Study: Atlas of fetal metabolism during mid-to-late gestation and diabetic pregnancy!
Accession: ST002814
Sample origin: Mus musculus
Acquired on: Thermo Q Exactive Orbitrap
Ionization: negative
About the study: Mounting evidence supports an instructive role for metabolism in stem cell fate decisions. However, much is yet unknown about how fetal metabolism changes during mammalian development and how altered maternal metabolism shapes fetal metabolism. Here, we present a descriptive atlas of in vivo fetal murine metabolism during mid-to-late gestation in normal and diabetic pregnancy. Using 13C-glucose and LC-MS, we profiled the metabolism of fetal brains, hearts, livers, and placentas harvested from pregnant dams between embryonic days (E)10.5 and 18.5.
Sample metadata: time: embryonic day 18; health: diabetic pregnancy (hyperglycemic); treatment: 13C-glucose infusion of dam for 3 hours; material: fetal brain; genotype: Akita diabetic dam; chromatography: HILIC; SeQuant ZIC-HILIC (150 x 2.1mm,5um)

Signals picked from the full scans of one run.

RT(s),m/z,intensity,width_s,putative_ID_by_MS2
543,320.979,3.1e5,15,
543,122.905,2.5e5,18,
543,170.995,2.4e5,63,
543,179.046,2.3e5,19,
543,179.029,2.1e5,18,
543,71.012,2.0e5,12,
546,179.054,3.7e7,21,
546,277.031,2.1e7,18,
546,96.968,1.3e7,19,
546,445.051,2.4e6,18,
546,321.061,2.0e6,18,
546,174.945,1.7e6,18,
546,260.024,1.7e6,18,
546,261.028,1.4e6,21,
546,262.031,1.4e6,18,
546,359.118,1.3e6,15,
546,285.017,1.2e6,18,
546,323.068,8.1e5,18,
546,161.044,6.9e5,18,
546,263.034,6.5e5,18,
546,238.893,6.2e5,18,
546,220.882,5.1e5,18,
546,222.060,4.9e5,21,
546,560.137,4.2e5,15,
546,264.038,3.9e5,21,
546,324.071,3.8e5,18,
546,355.008,3.8e5,18,
546,118.012,3.2e5,12,
546,404.051,3.1e5,18,
546,284.021,2.9e5,18,
546,133.007,2.8e5,28,
546,357.945,2.3e5,21,
546,132.972,2.3e5,12,
549,133.012,4.2e7,22,
549,134.016,2.0e7,22,
549,135.019,1.6e7,22,
549,194.945,1.2e7,19,
549,136.022,7.3e6,19,
549,176.934,3.7e6,19,
549,115.002,3.2e6,19,
549,137.026,1.4e6,22,
549,254.912,1.2e6,19,
549,356.997,1.0e6,19,
549,116.005,1.0e6,22,
549,322.065,9.7e5,18,
549,117.009,7.8e5,22,
549,360.007,4.6e5,19,
549,320.065,4.2e5,19,
549,358.001,4.2e5,19,
549,359.004,4.1e5,19,
549,299.013,3.3e5,25,
549,363.017,3.0e5,19,
552,291.038,1.6e6,16,
552,289.032,1.5e6,16,
552,290.035,1.4e6,16,
552,189.050,1.4e6,15,
552,292.042,1.3e6,16,
552,292.922,1.2e6,15,
552,293.045,9.9e5,16,
552,395.061,7.2e5,31,
552,387.008,5.9e5,16,
552,294.048,5.9e5,16,
552,389.015,5.0e5,16,
552,388.011,4.5e5,16,
552,390.018,4.5e5,16,
552,391.021,3.1e5,16,
552,216.927,3.0e5,25,
552,133.030,3.0e5,19,
552,295.051,2.7e5,19,
552,314.904,2.5e5,22,
555,152.984,1.7e6,9,
555,168.989,3.5e5,16,
555,319.042,2.9e5,16,
559,135.028,9.8e6,50,
559,207.013,6.1e6,28,
562,314.017,2.3e6,22,
565,152.985,7.6e6,19,
565,565.044,2.0e6,22,
565,566.048,1.3e6,22,
565,568.054,1.3e6,22,
565,567.051,1.2e6,22,
565,361.006,7.7e5,16,
565,570.061,5.0e5,22,
568,135.019,2.2e6,16,
568,404.012,1.4e6,13,
568,571.064,6.7e5,19,
571,195.990,3.6e6,22,
571,124.006,1.0e6,22,
571,152.000,6.1e5,22,
574,241.010,6.8e5,19,
574,78.957,5.5e5,22,
574,362.049,2.6e5,19,
574,603.962,2.4e5,25,
578,505.985,1.6e7,22,
578,527.954,4.6e6,22,
578,263.474,2.8e6,22,
578,402.993,1.8e6,19,
578,426.020,1.5e6,22,
578,516.970,5.2e5,19,
578,264.473,3.7e5,22,
578,252.489,2.6e5,19,
581,259.021,2.3e6,19,
581,260.024,8.8e5,19,
581,262.031,7.4e5,16,
581,261.028,7.4e5,19,
581,265.041,6.2e5,19,
581,263.034,3.3e5,19,
581,356.997,2.3e5,19,
581,264.038,2.3e5,19,
581,254.990,2.1e5,19,
584,241.058,1.1e6,32,
590,563.110,3.4e5,19,
593,401.058,4.6e6,19,
593,511.102,2.1e5,13,
597,303.082,2.1e7,22,spaglumic acid; C11H16N2O8 [M-H]-
597,285.071,3.3e6,22,C11H13N2O7-
597,607.171,2.6e6,16,C22H31N4O16-
597,151.036,2.0e6,19,
597,489.074,1.1e6,19,
597,130.031,6.0e5,19,
597,184.984,5.4e5,32,
597,492.084,4.4e5,19,
597,325.063,4.4e5,16,
600,402.009,3.5e5,22,
600,146.044,3.5e5,22,
603,190.034,2.6e5,19,
609,611.141,8.1e6,16,
609,305.067,2.0e6,16,
609,289.066,5.8e5,19,
609,236.022,3.2e5,19,
609,709.116,2.3e5,26,
613,633.124,4.7e5,19,
616,88.986,6.5e5,20,
616,353.003,6.1e5,20,
616,535.081,2.6e5,20,
616,204.997,2.2e5,36,
619,96.958,8.0e5,10,
623,261.071,6.5e5,14,
626,138.969,4.8e5,17,
626,166.973,3.3e5,17,
630,194.926,1.8e6,18,
630,174.936,3.1e5,17,
630,216.908,2.7e5,17,
630,118.940,2.6e5,17,
630,264.941,2.4e5,17,
630,194.935,2.3e5,21,
630,270.924,2.2e5,14,
630,98.954,2.1e5,17,
640,482.958,3.1e6,24,
640,504.927,9.4e5,24,
640,251.960,6.6e5,24,
640,442.015,6.1e5,24,
643,173.007,8.4e5,20,
643,175.014,4.8e5,20,
643,196.035,4.7e5,30,
643,174.011,4.3e5,20,
643,129.018,3.3e5,24,
643,112.010,2.6e5,27,
643,176.018,2.2e5,20,
643,402.993,2.1e5,24,
647,191.018,1.2e7,34,
647,193.025,7.7e6,34,
647,192.021,6.6e6,34,
647,194.028,3.5e6,34,
647,195.031,1.6e6,30,
647,111.007,3.8e5,34,
657,339.990,2.7e5,30,
657,341.997,2.5e5,30,
657,340.993,2.5e5,30,
660,481.974,7.2e5,27,
663,251.468,2.9e5,31,
684,240.869,2.3e5,28,
691,338.987,7.4e5,24,
694,579.024,4.4e5,17,
698,129.018,3.3e5,21,
701,521.980,4.5e5,31,
701,543.948,2.8e5,31,
715,116.927,2.6e6,21,
722,195.904,2.8e5,45,
726,116.927,3.0e6,24,
726,194.904,1.8e6,45,
726,117.927,3.1e5,45,
736,172.956,3.3e5,41,
743,145.096,2.2e6,20,
749,191.018,1.3e6,36,
749,193.025,6.5e5,30,
749,192.021,5.7e5,30,
749,194.028,3.0e5,30,
752,320.060,5.9e7,23,C11H14NO10-
752,302.050,1.2e7,23,C11H12NO9-
752,159.526,4.4e6,19,
752,641.128,2.7e6,16,C22H29N2O20-
752,240.050,1.2e6,23,
752,419.985,1.0e6,19,
752,663.111,9.2e5,23,
752,216.050,7.8e5,19,
752,128.526,4.2e5,19,
752,111.007,3.2e5,23,
752,146.044,3.2e5,23,
752,110.023,2.9e5,23,
